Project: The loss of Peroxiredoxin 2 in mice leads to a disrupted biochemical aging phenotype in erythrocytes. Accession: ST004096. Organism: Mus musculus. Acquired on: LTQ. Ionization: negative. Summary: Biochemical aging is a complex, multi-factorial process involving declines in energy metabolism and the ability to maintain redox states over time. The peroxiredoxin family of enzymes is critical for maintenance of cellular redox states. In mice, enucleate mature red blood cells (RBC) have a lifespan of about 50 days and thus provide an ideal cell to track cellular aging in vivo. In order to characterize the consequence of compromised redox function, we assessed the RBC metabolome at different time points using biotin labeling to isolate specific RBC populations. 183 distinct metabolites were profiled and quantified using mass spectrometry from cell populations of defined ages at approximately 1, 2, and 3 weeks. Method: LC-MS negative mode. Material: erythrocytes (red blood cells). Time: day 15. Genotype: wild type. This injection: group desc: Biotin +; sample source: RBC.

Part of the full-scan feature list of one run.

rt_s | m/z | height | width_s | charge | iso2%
325 | 398.8 | 3.0e4 | 3 | - | -
325 | 259.1 | 2.3e4 | 7 | 1 | -
325 | 241.3 | 8.4e5 | 3 | 1 | 3
325 | 327.3 | 1.3e5 | 1 | 1 | -
325 | 366.6 | 4.3e4 | 2 | 1 | -
325 | 794.0 | 2.7e4 | 4 | - | -
325 | 858.3 | 1.6e4 | 4 | - | -
325 | 481.3 | 3.6e5 | 1 | 1 | 8
325 | 349.1 | 4.7e4 | 2 | - | -
325 | 343.2 | 4.3e4 | 2 | - | -
325 | 344.3 | 2.1e4 | 2 | - | -
325 | 389.3 | 1.9e4 | 3 | - | -
325 | 601.2 | 1.7e4 | 2 | 1 | -
326 | 303.3 | 1.5e6 | 1 | 1 | -
326 | 279.3 | 7.2e5 | 1 | 1 | -
326 | 339.3 | 1.7e5 | 2 | 1 | 12
326 | 400.7 | 3.8e4 | 3 | - | -
326 | 606.9 | 3.2e4 | 2 | 1 | 19
326 | 106.1 | 3.1e4 | 4 | - | -
326 | 394.2 | 2.9e4 | 2 | - | -
326 | 632.6 | 1.7e4 | 3 | - | -
326 | 670.6 | 1.7e4 | 2 | - | -
326 | 396.3 | 1.7e4 | 2 | - | -
326 | 330.6 | 5.5e4 | 5 | - | -
326 | 439.3 | 3.1e4 | 2 | - | -
326 | 401.3 | 1.6e4 | 8 | - | -
327 | 315.3 | 1.9e4 | 2 | - | -
327 | 321.4 | 1.6e4 | 3 | - | -
327 | 267.3 | 1.0e5 | 2 | 1 | -
327 | 403.4 | 8.3e4 | 16 | - | -
327 | 809.4 | 5.7e4 | 8 | - | -
327 | 471.3 | 2.1e4 | 3 | 1 | -
327 | 337.4 | 1.6e4 | 3 | - | -
327 | 440.3 | 1.6e4 | 3 | - | -
327 | 329.4 | 4.6e4 | 4 | - | -
327 | 378.4 | 2.0e4 | 3 | - | -
328 | 106.9 | 6.5e4 | 4 | 1 | -
328 | 381.1 | 4.0e4 | 3 | - | -
328 | 338.6 | 1.9e4 | 3 | - | -
328 | 286.5 | 8.0e5 | 1 | 1 | -
